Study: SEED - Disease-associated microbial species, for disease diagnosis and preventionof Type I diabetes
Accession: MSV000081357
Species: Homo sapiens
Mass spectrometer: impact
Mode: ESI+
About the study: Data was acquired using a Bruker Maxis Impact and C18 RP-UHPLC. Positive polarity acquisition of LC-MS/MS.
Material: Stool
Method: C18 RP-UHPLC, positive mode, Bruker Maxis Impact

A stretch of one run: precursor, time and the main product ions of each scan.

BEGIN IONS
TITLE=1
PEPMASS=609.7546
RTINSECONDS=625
447.2998 1
505.3407 1
607.5382 1
609.7548 100
END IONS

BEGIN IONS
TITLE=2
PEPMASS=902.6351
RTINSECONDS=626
117.0945 1
175.1356 1
186.1280 1
447.2991 1
505.3365 1
563.3804 1
621.4258 1
679.4664 1
737.5088 1
873.6109 1
874.1190 1
900.9598 1
902.6337 100
END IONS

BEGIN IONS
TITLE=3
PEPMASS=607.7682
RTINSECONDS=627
117.0929 40
129.9892 28
158.9660 33
175.1363 27
265.9642 29
389.2527 59
409.2710 33
438.2958 53
438.7991 26
447.2968 77
467.3147 31
505.3421 78
563.3790 49
605.4534 100
END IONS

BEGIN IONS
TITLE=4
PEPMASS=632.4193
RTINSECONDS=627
90.9787 4
158.9663 9
226.9536 27
609.4199 94
609.7543 100
610.0903 55
610.4241 32
610.7607 8
629.1101 3
629.4465 3
END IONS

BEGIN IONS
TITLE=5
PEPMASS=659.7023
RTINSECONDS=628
216.9299 3
345.2066 5
389.2581 3
403.3049 6
625.4244 4
633.4346 3
656.5485 4
656.9434 4
657.3842 5
657.5168 25
658.1002 3
659.7004 100
END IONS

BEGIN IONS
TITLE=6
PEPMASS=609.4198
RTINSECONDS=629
608.7484 2
609.0830 2
609.4196 90
609.5659 1
609.7543 100
END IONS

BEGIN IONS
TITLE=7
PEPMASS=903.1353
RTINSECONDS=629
505.3412 1
621.4238 1
737.5133 1
900.9478 1
901.2869 1
901.6257 2
903.1357 100
END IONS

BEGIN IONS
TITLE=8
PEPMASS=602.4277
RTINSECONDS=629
117.0927 33
157.1054 19
175.1341 35
186.1264 26
313.2021 36
315.1575 17
319.1932 34
331.2152 27
351.2293 50
371.2469 30
380.2510 75
380.7548 40
389.2565 77
390.2578 23
409.2717 76
409.7736 45
429.2856 19
438.2943 72
438.7926 43
447.2984 100
448.3040 25
458.3106 21
466.3060 22
467.3149 60
467.8162 45
496.3357 55
496.8343 25
505.3415 50
506.3435 16
525.3563 27
525.8565 18
554.3727 19
563.3803 33
599.4064 61
599.7383 68
600.0736 44
END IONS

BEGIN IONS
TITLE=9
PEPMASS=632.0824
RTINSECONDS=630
90.9790 3
158.9657 9
226.9547 21
317.1749 7
609.4200 80
609.7536 100
610.0891 55
610.4186 24
610.7552 5
628.7745 5
629.1070 5
629.4691 5
630.4868 4
END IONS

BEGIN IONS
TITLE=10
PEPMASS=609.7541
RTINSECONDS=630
447.2965 1
563.3786 1
609.7539 100
END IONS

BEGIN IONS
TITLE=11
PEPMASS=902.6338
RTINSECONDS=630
117.0927 1
175.1345 1
447.2965 1
505.3358 1
563.3839 1
621.4277 1
679.4688 1
737.5084 1
795.5513 1
900.9567 1
902.6329 100
END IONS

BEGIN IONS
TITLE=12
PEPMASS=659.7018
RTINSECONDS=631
158.9649 4
216.9219 4
226.9569 5
320.8703 3
403.3031 25
404.3048 4
609.4111 4
609.7512 4
656.5087 5
656.5507 4
657.3965 5
657.5280 100
657.7659 3
658.1191 8
659.6999 85
END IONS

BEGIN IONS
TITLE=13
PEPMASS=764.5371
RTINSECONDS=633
226.9562 4
625.4182 3
627.4315 4
744.8527 69
745.1876 83
745.5234 49
745.8577 19
746.1906 8
751.2626 4
751.5144 3
762.0137 11
762.2635 16
762.5167 16
762.7632 10
763.0170 6
764.5366 100
END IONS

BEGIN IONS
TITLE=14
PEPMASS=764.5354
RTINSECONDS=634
226.9542 3
389.2574 2
447.2979 2
625.4217 1
627.4346 3
728.0244 1
728.5192 1
729.2499 2
729.4901 2
744.7527 2
744.8536 38
745.1870 46
745.3719 2
745.5231 29
745.8551 11
746.1954 5
746.5257 1
751.0129 2
751.2599 1
751.5081 3
751.7698 2
761.5375 2
761.5796 3
762.0110 7
762.2632 15
762.5138 13
762.7668 7
763.0081 4
764.5363 100
END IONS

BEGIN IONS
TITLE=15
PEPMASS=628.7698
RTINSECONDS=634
226.9552 5
315.1584 3
317.1762 90
318.1784 11
319.1784 3
345.2445 3
609.4201 61
609.7554 56
610.0898 38
610.4247 9
610.7603 4
625.4275 6
625.5164 3
626.4389 4
626.5150 6
626.5502 5
626.6805 5
626.9347 4
628.7678 100
END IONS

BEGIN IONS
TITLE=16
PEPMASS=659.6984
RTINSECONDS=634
216.9259 3
226.9549 6
375.2589 4
403.3027 29
404.3027 11
629.0975 6
657.5294 100
658.1178 10
659.7014 66
END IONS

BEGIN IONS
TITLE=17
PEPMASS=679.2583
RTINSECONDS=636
226.9561 4
337.1093 52
338.1103 9
365.1400 100
366.1439 22
367.1487 4
653.4357 3
659.7015 7
659.9518 4
660.2030 3
677.4694 6
677.5743 4
END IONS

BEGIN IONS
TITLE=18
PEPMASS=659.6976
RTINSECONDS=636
375.2537 5
403.3002 24
404.3119 6
648.4601 3
656.5003 3
656.5399 3
657.3641 4
657.5272 100
658.1295 9
659.6999 66
END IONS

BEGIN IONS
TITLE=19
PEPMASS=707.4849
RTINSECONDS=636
158.9664 5
226.9530 6
265.9665 3
365.0903 2
365.1390 56
366.1441 15
367.1441 3
641.4595 5
642.4618 4
671.2115 4
690.4662 5
690.6551 3
690.8621 3
696.2393 3
703.5436 2
703.9774 3
704.4757 4
704.5571 5
704.6059 3
705.4413 10
705.5414 6
705.5825 7
705.9193 5
705.9788 8
707.4868 100
END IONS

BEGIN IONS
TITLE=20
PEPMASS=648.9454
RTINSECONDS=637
226.9541 4
337.1078 100
338.1114 18
628.4300 3
628.7666 45
629.1009 45
629.4390 20
629.7722 8
645.4703 4
648.9457 29
END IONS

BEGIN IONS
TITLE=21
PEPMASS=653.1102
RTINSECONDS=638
337.1086 100
338.1112 18
339.1175 4
609.4182 4
628.7683 34
629.1033 36
629.4379 18
629.7691 4
653.1102 14
END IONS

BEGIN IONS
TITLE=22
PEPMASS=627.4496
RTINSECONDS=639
216.9243 28
226.9547 33
317.1741 100
318.1801 21
331.2143 15
371.2459 14
380.2492 14
389.2573 17
409.2759 19
447.2947 27
496.3391 15
505.3394 19
563.3804 18
609.4239 55
609.7515 34
610.0928 24
621.4250 20
624.0359 27
625.4240 16
625.5061 37
END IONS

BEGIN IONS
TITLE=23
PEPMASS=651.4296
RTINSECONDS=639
226.9531 4
337.1082 100
338.1109 23
339.1154 3
628.7675 52
629.1021 69
629.4364 42
629.7676 18
630.1016 7
648.4423 26
648.6922 27
648.9446 25
649.1951 14
649.4472 12
649.6885 4
END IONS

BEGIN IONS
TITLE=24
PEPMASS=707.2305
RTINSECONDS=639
158.9684 6
226.9523 12
227.9586 5
365.1388 83
366.1429 16
640.4532 3
641.4498 5
670.9590 3
690.6558 6
690.8635 5
695.2207 3
696.4728 3
703.9680 6
704.2375 3
704.5746 4
704.6116 7
705.2681 4
705.4391 13
705.5243 7
705.5911 8
707.2329 100
END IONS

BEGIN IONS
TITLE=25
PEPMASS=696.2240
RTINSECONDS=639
158.9670 6
216.9245 7
218.9227 4
226.9535 15
414.3076 3
526.3553 4
627.4397 14
629.1074 3
659.7024 4
660.2011 4
681.4613 3
681.6563 6
681.8655 4
682.0602 6
684.9691 4
692.4791 9
692.5721 3
692.7233 9
692.8078 16
692.9772 12
693.1539 11
693.2075 5
693.4700 10
693.5588 5
694.5158 3
694.5829 7
696.2256 100
END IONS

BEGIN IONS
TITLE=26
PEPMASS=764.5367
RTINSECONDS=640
218.9212 1
226.9525 1
380.2541 1
409.2675 1
438.2934 1
447.3016 1
496.3348 1
525.3469 1
554.3765 1
554.8813 1
627.4360 1
699.4951 1
729.2505 2
729.5004 1
744.0176 1
744.2458 1
744.5092 1
744.8522 9
745.1861 13
745.5218 8
745.8556 2
746.1901 1
751.0083 1
751.2579 2
751.5062 1
761.5030 1
761.7663 1
762.0182 2
762.2649 3
762.5145 2
762.7699 2
763.0278 1
764.5342 100
END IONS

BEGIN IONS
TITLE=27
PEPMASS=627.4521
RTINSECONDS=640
117.0933 21
216.9248 14
226.9556 20
317.1760 100
331.2168 17
380.2483 15
389.2540 22
390.2614 14
409.2709 17
438.2923 22
447.2976 34
448.3031 17
467.3126 19
496.3378 14
505.3334 23
525.3520 16
563.3813 22
609.4271 16
621.4219 29
622.4243 14
624.0314 19
625.5072 23
END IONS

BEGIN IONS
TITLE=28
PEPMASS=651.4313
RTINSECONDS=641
337.1078 75
338.1100 19
628.7673 92
629.1017 100
629.4357 70
629.7692 26
630.1005 9
648.4450 21
648.6917 31
648.9425 22
649.1933 11
649.4455 7
END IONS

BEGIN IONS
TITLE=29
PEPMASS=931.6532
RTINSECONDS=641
117.0907 1
157.1048 1
186.1258 1
226.9490 1
389.2576 1
505.3442 1
563.3774 1
621.4213 1
737.5130 1
795.5511 1
853.6006 1
894.6201 1
902.6340 1
903.1525 1
928.6586 1
929.6835 1
931.6547 100
END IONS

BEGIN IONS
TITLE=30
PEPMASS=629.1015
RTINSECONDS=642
317.1754 1
629.1010 100
END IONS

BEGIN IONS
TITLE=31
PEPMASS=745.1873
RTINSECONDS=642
117.0926 1
226.9527 1
265.9663 2
389.2552 1
409.2694 1
438.2881 1
447.2944 1
467.3133 1
496.3347 1
496.8341 1
525.3664 1
583.4005 1
679.4673 1
699.4971 3
700.5013 2
707.4696 1
728.9982 2
729.2448 5
729.5021 3
729.7430 2
729.9962 1
732.7407 1
741.5176 1
743.2495 1
743.3024 1
743.5059 8
743.5999 1
745.1871 100
END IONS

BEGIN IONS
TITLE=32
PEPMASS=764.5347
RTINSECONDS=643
226.9530 1
351.2289 1
409.2685 1
438.2906 1
447.2950 1
467.3170 1
496.3333 1
505.3426 1
525.3585 1
554.3705 1
627.4330 1
728.9994 1
729.2433 1
729.5052 1
737.5093 1
743.7639 1
744.0105 1
744.8550 6
745.1912 7
745.5215 4
745.8544 2
751.0045 1
751.2455 1
751.4994 1
761.5146 1
761.5707 1
762.0095 1
762.2613 2
762.5249 2
762.7695 1
763.0236 1
764.5350 100
END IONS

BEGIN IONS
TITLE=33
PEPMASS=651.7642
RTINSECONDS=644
337.1082 46
338.1102 8
628.7678 100
629.1011 98
629.4359 62
629.7711 31
630.1044 9
648.4422 8
648.6911 13
648.9434 11
649.1928 6
649.4516 4
END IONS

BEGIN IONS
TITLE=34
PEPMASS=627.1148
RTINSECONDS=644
226.9537 38
317.1739 41
331.2106 29
380.2511 45
389.2573 85
409.2737 45
409.7739 36
438.2925 67
447.2974 100
467.3132 58
496.3360 30
496.8376 33
505.3389 61
506.3456 29
525.3534 45
563.3804 65
621.4212 86
622.4234 30
624.0424 34
END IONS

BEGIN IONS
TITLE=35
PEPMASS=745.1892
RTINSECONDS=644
129.9916 1
158.9665 1
226.9538 3
265.9641 2
351.2287 1
380.2518 1
389.2567 1
409.2678 1
629.1006 1
699.5001 1
707.2307 1
728.9863 3
729.2445 6
729.4933 5
729.7448 3
730.0010 2
732.7360 1
737.5121 1
741.5092 1
741.7789 1
742.0190 1
742.5113 1
743.2567 1
743.5067 11
743.6794 1
745.1863 100
END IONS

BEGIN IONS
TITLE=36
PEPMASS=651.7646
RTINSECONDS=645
337.1077 46
338.1111 8
628.7673 100
629.1011 99
629.4359 67
629.7721 28
630.1063 10
648.4460 8
648.6920 10
648.9448 9
649.1962 4
649.4495 4
END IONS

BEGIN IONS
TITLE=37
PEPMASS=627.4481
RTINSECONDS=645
117.0931 41
226.9541 41
313.2039 48
331.2117 60
389.2550 61
409.2705 63
438.2901 54
447.2957 100
467.3134 76
496.3347 46
505.3364 70
506.3488 38
525.3558 50
563.3829 83
621.4249 97
END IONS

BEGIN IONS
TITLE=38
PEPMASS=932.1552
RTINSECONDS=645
117.0914 1
226.9556 1
389.2574 1
447.2960 1
563.3839 1
621.4233 1
679.4623 1
737.5009 1
853.5995 1
930.6320 1
932.1555 100
END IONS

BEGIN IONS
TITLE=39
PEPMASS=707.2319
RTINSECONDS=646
129.9903 3
158.9660 4
226.9545 10
365.1386 65
366.1432 19
628.7641 5
629.1064 3
629.4413 4
629.7737 3
639.4387 3
641.4578 6
686.7091 3
690.6619 3
696.2427 4
703.4799 4
703.5394 2
703.7207 3
703.7941 3
703.9956 3
704.5384 3
705.4144 3
705.5226 6
705.6030 8
707.2298 100
END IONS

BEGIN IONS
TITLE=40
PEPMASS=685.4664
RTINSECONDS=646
90.9779 5
226.9552 9
401.2332 19
402.2392 4
403.2465 7
628.7673 44
629.1021 47
629.4310 13
629.7699 7
670.9526 5
674.2088 5
681.6563 4
681.7288 6
681.8506 9
682.0569 14
682.2544 10
682.4565 12
682.5770 4
683.4247 13
683.4968 9
683.5538 19
683.9242 8
685.4683 100
END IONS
